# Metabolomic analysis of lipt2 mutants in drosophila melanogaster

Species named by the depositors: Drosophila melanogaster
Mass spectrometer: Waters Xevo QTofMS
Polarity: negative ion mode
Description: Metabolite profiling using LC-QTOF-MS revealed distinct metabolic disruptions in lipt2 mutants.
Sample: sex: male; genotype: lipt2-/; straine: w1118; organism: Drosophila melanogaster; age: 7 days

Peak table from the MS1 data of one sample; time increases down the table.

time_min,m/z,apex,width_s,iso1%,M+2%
6.29,130.945,2.0e1,15,-,-
6.29,220.990,3.0e0,4,-,-
6.30,132.949,2.5e1,9,-,-
6.30,201.026,8.1e0,4,-,-
6.30,145.046,6.1e0,8,-,-
6.31,118.969,9.1e0,13,-,-
6.31,92.930,9.1e0,5,-,-
6.31,102.956,8.1e0,7,-,-
6.31,114.055,5.3e0,6,-,-
6.31,104.951,5.1e0,5,-,-
6.31,112.897,4.1e0,8,-,-
6.32,200.099,1.9e1,8,-,-
6.33,87.012,8.1e0,5,-,-
6.33,94.926,5.1e0,5,-,-
6.34,119.032,1.7e1,5,-,-
6.34,164.925,3.0e0,5,-,-
6.36,578.022,2.1e1,5,-,-
6.36,664.115,1.6e1,6,-,-
6.37,576.027,2.5e1,6,-,-
6.37,74.943,1.0e1,7,-,-
6.40,96.967,4.1e0,6,-,-
6.41,134.942,1.3e1,2,-,-
6.43,119.035,2.4e1,6,-,-
6.43,172.834,6.1e0,6,-,-
6.43,220.500,3.0e0,3,-,-
6.44,265.055,3.3e0,6,-,-
6.44,234.975,3.0e0,7,-,-
6.44,157.329,2.0e0,6,-,-
6.45,304.047,1.8e1,5,-,-
6.45,288.073,1.2e1,6,-,-
6.46,256.058,2.9e1,4,-,-
6.46,130.947,1.9e1,6,-,-
6.46,116.926,7.6e0,4,-,-
6.47,73.029,2.3e1,7,-,-
6.47,74.940,7.9e0,6,-,-
6.48,108.903,2.3e1,21,-,-
6.48,192.960,9.1e0,7,-,-
6.50,112.985,2.1e1,10,-,-
6.50,228.159,1.4e1,8,-,-
6.50,60.016,8.1e0,9,-,-
6.50,121.041,2.0e0,4,-,-
6.51,128.959,2.7e1,15,-,-
6.51,116.975,2.0e1,4,-,-
6.51,92.925,7.8e0,12,-,-
6.53,202.986,2.0e1,4,-,-
6.53,125.047,9.1e0,3,-,-
6.53,190.023,8.1e0,6,-,-
6.53,257.820,3.0e0,4,-,-
6.54,137.021,2.9e1,6,-,-
6.54,114.053,4.1e0,6,-,-
6.55,157.996,2.5e1,27,-,-
6.57,118.929,2.0e1,8,-,-
6.57,201.804,8.6e0,11,-,-
6.58,120.928,7.6e0,6,-,-
6.58,91.004,5.1e0,13,-,-
6.59,89.025,1.8e1,8,-,-
6.59,118.972,6.4e0,17,-,-
6.60,71.013,1.9e1,8,-,-
6.60,228.044,7.0e0,7,-,-
6.60,99.010,3.4e0,6,-,-
6.61,87.045,2.2e1,8,-,-
6.61,99.047,8.1e0,6,-,-
6.62,99.043,1.3e1,13,-,-
6.62,204.090,4.1e0,4,-,-
6.62,316.873,2.0e0,5,-,-
6.65,87.010,1.8e1,10,-,-
6.65,144.973,1.1e1,4,-,-
6.65,192.963,7.8e0,5,-,-
6.65,190.011,3.0e0,3,-,-
6.65,274.008,2.0e0,7,-,-
6.66,134.939,1.2e1,3,-,-
6.67,118.931,1.6e1,11,-,-
6.67,116.929,6.1e0,6,-,-
6.67,83.025,3.0e0,4,-,-
6.68,130.942,8.4e0,6,-,-
6.68,125.040,4.1e0,7,-,-
6.72,181.066,1.4e1,8,-,-
6.72,114.020,1.4e1,10,-,-
6.72,220.962,1.2e1,7,-,-
6.72,252.981,5.1e0,6,-,-
6.73,103.040,2.2e1,6,-,-
6.73,69.035,1.5e1,6,-,-
6.73,78.039,5.6e0,7,-,-
6.74,85.032,2.6e1,3,-,-
6.74,148.658,7.9e0,5,-,-
6.74,148.340,5.5e0,3,-,-
6.74,73.037,3.0e0,6,-,-
6.74,232.978,2.0e0,5,-,-
6.75,123.022,9.8e0,4,-,-
6.75,111.012,4.1e0,6,-,-
6.75,61.017,3.0e0,5,-,-
6.76,184.988,1.3e1,5,-,-
6.76,144.972,1.1e1,6,-,-
6.76,60.021,8.1e0,17,-,-
6.78,209.021,6.1e0,6,-,-
6.78,105.016,2.0e0,5,-,-
6.79,100.938,1.1e1,5,-,-
6.80,173.023,8.1e0,4,-,-
6.80,96.966,4.4e0,4,-,-
6.80,408.934,4.1e0,5,-,-
6.80,168.907,2.0e0,6,-,-
6.81,120.930,7.6e0,4,-,-
6.81,83.020,4.1e0,7,-,-
6.82,200.097,1.2e1,11,-,-
6.82,352.943,7.1e0,6,-,-
6.82,78.920,3.0e0,7,-,-
6.83,199.805,1.9e1,9,-,-
6.83,102.956,1.1e1,8,-,-
6.83,254.962,8.0e0,6,-,-
6.83,101.927,4.1e0,8,-,-
6.85,110.902,1.6e1,12,-,-
6.85,117.017,1.2e1,6,-,-
6.85,134.943,1.1e1,5,-,-
6.85,158.110,4.1e0,9,-,-
6.85,116.926,3.0e0,6,-,-
6.86,124.051,3.0e0,4,-,-
6.87,128.961,2.2e1,15,-,-
6.87,110.898,1.5e1,12,-,-
6.87,100.933,1.0e1,4,-,-
6.87,114.057,6.1e0,5,-,-
6.87,60.015,5.1e0,9,-,-
6.88,116.971,2.0e1,22,-,-
6.88,118.971,6.4e0,12,-,-
6.88,156.102,4.1e0,6,-,-
6.89,202.987,1.6e1,17,-,-
6.89,228.157,1.0e1,7,-,-
6.90,185.064,7.1e0,5,-,-
6.92,143.980,6.8e0,6,-,-
6.92,71.013,6.1e0,3,-,-
6.93,202.091,1.0e1,5,-,-
6.94,99.046,2.0e1,7,-,-
6.94,481.989,6.1e0,6,-,-
6.94,696.148,5.4e0,5,-,-
6.95,131.033,2.6e1,4,-,-
6.96,769.027,1.0e1,3,-,-
6.96,806.998,9.7e0,6,-,-
6.96,74.937,6.1e0,14,-,-
6.97,542.005,1.8e1,6,-,-
6.97,100.936,8.1e0,5,-,-
7.00,200.095,2.0e1,4,-,-
7.00,111.012,2.0e0,8,-,-
7.01,60.015,6.1e0,4,-,-
7.01,368.049,3.0e0,4,-,-
7.02,102.959,5.1e0,4,-,-
7.02,145.237,2.0e0,6,-,-
7.03,181.071,1.9e1,25,-,-
7.03,120.925,8.1e0,11,-,-
7.04,130.945,1.5e1,6,-,-
7.04,495.905,5.1e0,4,-,-
7.04,406.009,3.0e0,4,-,-
7.06,99.011,3.0e0,8,-,-
7.07,110.899,1.5e1,5,-,-
7.07,238.995,1.0e1,4,-,-
7.07,445.034,3.0e0,4,-,-
7.08,118.926,2.5e1,10,-,-
7.08,142.020,1.3e1,8,-,-
7.08,197.811,1.1e1,8,-,-
7.08,185.067,6.4e0,4,-,-
7.09,100.933,1.5e1,9,-,-
7.09,195.810,9.1e0,7,-,-
7.09,60.020,8.1e0,4,-,-
7.09,91.004,3.0e0,4,-,-
7.10,202.989,1.7e1,6,-,-
7.12,197.034,1.5e1,10,-,-
7.12,89.026,1.3e1,4,-,-
7.12,116.928,6.9e0,8,-,-
7.12,96.974,4.1e0,6,-,-
7.12,61.018,2.0e0,6,-,-
7.13,108.903,2.3e1,21,-,-
7.13,100.937,9.1e0,6,-,-
7.13,71.015,4.1e0,3,-,-
7.13,128.000,3.0e0,5,-,-
7.13,428.067,3.0e0,6,-,-
7.14,134.939,1.3e1,8,-,-
7.15,87.047,2.2e1,7,-,-
7.16,112.042,1.1e1,6,-,-
7.16,293.997,9.1e0,5,-,-
7.17,115.007,1.9e1,7,-,-
7.17,202.097,1.1e1,6,-,-
7.17,144.978,9.1e0,6,-,-
7.17,117.018,9.1e0,6,-,-
7.17,129.051,4.1e0,9,-,-
7.19,157.992,1.9e1,8,-,-
7.19,240.959,5.1e0,8,-,-
7.20,60.016,6.1e0,10,-,-
7.22,134.946,2.0e1,6,-,-
7.22,125.042,7.2e0,4,-,-
7.22,83.028,6.1e0,4,-,-
7.23,68.997,2.0e0,5,-,-
7.24,120.930,1.3e1,2,-,-
7.24,118.970,1.0e1,12,-,-
7.24,238.994,8.1e0,6,-,-
7.24,182.065,2.0e0,7,-,-
7.25,110.901,1.8e1,9,-,-
7.25,171.066,1.5e1,10,-,-
7.25,336.963,7.1e0,7,-,-
7.25,74.943,7.1e0,14,-,-
7.25,194.956,4.1e0,4,-,-
7.25,91.005,4.1e0,4,-,-
7.27,186.078,1.4e1,6,-,-
7.27,129.021,7.6e0,5,-,-
7.27,179.049,3.0e0,4,-,-
7.28,73.032,3.0e0,6,-,-
7.29,197.032,9.2e0,6,-,-
7.30,130.945,2.2e1,8,-,-
7.30,118.932,1.7e1,12,-,-
7.30,101.938,5.1e0,4,-,-
7.31,134.943,1.2e1,5,-,-
7.32,171.062,1.7e1,3,-,-
7.32,102.959,9.2e0,6,-,-
7.34,225.059,7.1e0,3,-,-
7.34,94.927,5.1e0,4,-,-
7.36,346.053,1.4e1,4,-,-
7.36,177.019,1.2e1,8,-,-
7.36,128.035,1.2e1,5,-,-
7.36,217.997,6.1e0,6,-,-
7.37,134.893,2.7e1,7,11,-
7.37,73.031,2.0e1,4,-,-
7.37,330.995,1.4e1,4,-,-
7.37,142.016,1.3e1,7,-,-
7.37,264.973,1.2e1,7,-,-
7.37,118.023,5.1e0,3,-,-
7.38,350.975,2.9e1,5,-,-
7.38,101.984,3.0e0,6,-,-
7.39,146.330,1.2e1,4,-,-
7.39,136.895,9.1e0,7,-,-
7.39,147.575,8.6e0,6,-,-
7.39,534.954,8.1e0,3,-,-
7.39,110.896,8.1e0,6,-,-
7.39,57.036,7.5e0,4,-,-
7.39,101.947,4.1e0,6,-,-
7.41,184.971,1.1e1,4,-,-
7.41,183.973,8.9e0,6,-,-
7.41,352.945,8.3e0,6,-,-
7.42,119.035,2.5e1,15,-,-
7.42,280.950,2.5e1,4,-,-
7.42,145.396,6.1e0,4,-,-
7.45,197.042,1.4e1,3,-,-
7.45,60.019,8.1e0,8,-,-
7.45,376.011,2.0e0,6,-,-
7.47,92.931,5.8e0,5,-,-
7.47,302.073,4.1e0,6,-,-
7.48,88.040,2.6e1,4,-,-
7.48,118.968,6.7e0,8,-,-
7.48,120.923,5.1e0,6,-,-
7.49,102.959,1.1e1,4,-,-
7.49,244.102,6.1e0,3,-,-
7.50,112.985,2.7e1,36,-,-
7.50,110.900,1.6e1,12,-,-
7.50,192.951,7.0e0,8,-,-
7.51,177.078,3.0e0,7,-,-
7.52,200.100,1.5e1,7,-,-
7.52,212.977,1.4e1,5,-,-
7.52,94.926,4.1e0,8,-,-
7.54,114.023,9.1e0,6,-,-
7.54,194.954,4.4e0,6,-,-
7.55,60.020,9.1e0,11,-,-
7.56,108.905,2.2e1,10,-,-
7.56,202.101,1.5e1,6,-,-
7.57,99.047,7.1e0,12,-,-
7.58,128.957,2.2e1,14,-,-
7.58,100.935,2.0e1,8,-,-
7.58,341.098,4.1e0,6,-,-
7.59,174.041,5.1e0,6,-,-
7.59,185.019,3.8e0,7,-,-
7.61,162.929,4.1e0,8,-,-
7.62,89.024,1.3e1,8,-,-
7.62,197.032,9.0e0,4,-,-
7.62,102.955,8.1e0,6,-,-
7.62,73.030,8.1e0,6,-,-
7.62,172.827,6.1e0,4,-,-
7.63,181.068,2.2e1,11,-,-
7.63,159.062,1.0e1,7,-,-
7.64,201.026,6.1e0,6,-,-
7.64,160.936,5.7e0,6,-,-
7.65,346.057,1.3e1,4,-,-
7.65,88.991,6.1e0,8,-,-
7.65,234.976,4.1e0,6,-,-
7.66,89.026,1.6e1,11,-,-
7.66,101.028,7.1e0,6,-,-
7.66,170.836,5.1e0,6,-,-
7.66,83.054,3.0e0,5,-,-
7.68,108.902,2.2e1,15,-,-
7.68,184.061,1.5e1,5,-,-
7.68,74.941,1.1e1,8,-,-
7.69,214.036,2.6e1,6,-,-
7.69,119.036,2.6e1,13,-,-
7.69,113.025,5.1e0,6,-,-
7.69,205.841,2.0e0,6,-,-
7.70,110.898,1.6e1,6,-,-
7.70,147.025,5.4e0,5,-,-
7.71,202.091,1.5e1,6,-,-
7.71,376.107,5.1e0,6,-,-
7.73,118.928,1.8e1,6,-,-
7.73,284.018,1.6e1,5,-,-
7.73,144.975,1.0e1,7,-,-
7.73,194.973,6.1e0,6,-,-
7.73,94.927,6.1e0,5,-,-
7.75,116.973,2.6e1,3,-,-
7.75,99.044,7.1e0,5,-,-
7.75,114.059,5.1e0,8,-,-
7.76,142.018,1.7e1,22,-,-
7.76,218.001,7.4e0,4,-,-
7.77,147.065,7.8e0,16,-,-
7.77,352.942,6.1e0,7,-,-
7.78,128.958,2.9e1,8,-,-
7.78,316.859,4.1e0,7,-,-
7.79,346.052,7.1e0,5,-,-
7.79,220.038,7.1e0,6,-,-
7.80,134.941,1.6e1,13,-,-
7.80,87.008,9.5e0,10,-,-
7.80,60.025,9.0e0,6,-,-
7.80,179.057,5.1e0,6,-,-
7.80,99.009,3.5e0,10,-,-
7.82,181.069,1.7e1,7,-,-
7.82,336.965,3.0e0,5,-,-
7.84,136.893,1.4e1,7,-,-
7.85,89.022,1.6e1,8,-,-
7.85,170.892,1.5e1,5,-,-
7.85,83.049,5.1e0,5,-,-
7.87,133.014,1.5e1,8,-,-
7.87,98.954,1.1e1,4,-,-
7.87,197.028,7.1e0,5,-,-
7.87,144.062,6.1e0,7,-,-
7.89,117.055,1.0e1,5,-,-
7.89,144.070,9.6e0,4,-,-
7.89,100.002,9.1e0,4,-,-
7.89,74.940,8.1e0,6,-,-
7.89,104.958,5.1e0,8,-,-
7.90,726.009,2.3e1,6,-,-
7.90,92.931,1.0e1,14,-,-
7.91,763.962,1.7e1,6,-,-
7.91,161.079,1.5e1,5,-,-
7.91,68.049,5.1e0,5,-,-
7.92,110.900,2.5e1,6,-,-
7.92,118.930,1.5e1,13,-,-
7.92,101.027,1.1e1,10,-,-
7.92,118.974,5.1e0,5,-,-
7.93,134.895,1.0e1,11,-,-
7.93,120.927,8.1e0,6,-,-
7.94,112.041,9.1e0,8,-,-
7.94,170.841,5.1e0,10,-,-
7.96,412.958,4.1e0,5,-,-
7.96,135.033,4.1e0,4,-,-
7.97,116.975,1.8e1,8,-,-
7.98,157.991,2.3e1,5,-,-
7.98,128.956,1.8e1,6,-,-
7.98,178.087,1.5e1,4,-,-
7.98,160.846,4.1e0,6,-,-
7.99,83.050,6.1e0,5,-,-
7.99,159.986,5.1e0,8,-,-
7.99,160.067,3.4e0,3,-,-
8.00,200.101,1.5e1,6,-,-
8.00,282.133,9.1e0,6,-,-
8.00,101.020,6.1e0,10,-,-
8.00,104.953,5.0e0,8,-,-
8.00,341.115,3.0e0,5,-,-
8.01,73.030,5.1e0,5,-,-
8.01,61.016,4.1e0,6,-,-
8.03,157.996,2.9e1,9,-,-
8.03,87.009,1.3e1,4,-,-
8.03,102.958,1.2e1,13,-,-
8.03,68.050,4.3e0,4,-,-
8.03,116.926,4.1e0,6,-,-
8.03,85.033,4.1e0,5,-,-
8.03,125.047,3.7e0,5,-,-
8.04,92.928,8.5e0,4,-,-
8.05,186.077,8.1e0,9,-,-
8.05,298.031,5.1e0,4,-,-
8.05,224.978,5.1e0,6,-,-
8.06,87.046,1.9e1,17,-,-
8.06,117.018,1.0e1,17,-,-
8.07,112.894,6.1e0,6,-,-
8.08,217.050,1.2e1,4,-,-
8.10,110.897,1.9e1,9,-,-
8.10,142.022,1.8e1,12,-,-
8.10,350.037,1.0e1,6,-,-
8.10,103.044,3.3e0,6,-,-
8.10,257.817,3.0e0,9,-,-
8.10,131.947,3.0e0,5,-,-
8.11,100.932,1.7e1,18,-,-
8.11,199.804,1.4e1,4,-,-
8.11,101.934,5.1e0,5,-,-
8.12,92.930,1.0e1,6,-,-
8.12,102.956,9.2e0,6,-,-
8.13,238.997,7.1e0,8,-,-
8.14,116.972,1.9e1,43,-,-
8.14,144.973,1.3e1,21,-,-
8.14,133.013,6.1e0,6,-,-
8.14,68.053,5.1e0,6,-,-
8.15,257.817,3.0e0,9,-,-
8.17,184.058,1.0e1,8,-,-
8.17,94.926,6.2e0,5,-,-
8.17,283.139,2.0e0,4,-,-
8.17,204.143,2.0e0,4,-,-
8.18,170.831,3.0e0,5,-,-
8.19,244.074,2.2e1,4,-,-
8.19,208.093,2.2e1,6,-,-
8.19,104.951,5.1e0,8,-,-
8.20,186.082,4.1e0,8,-,-
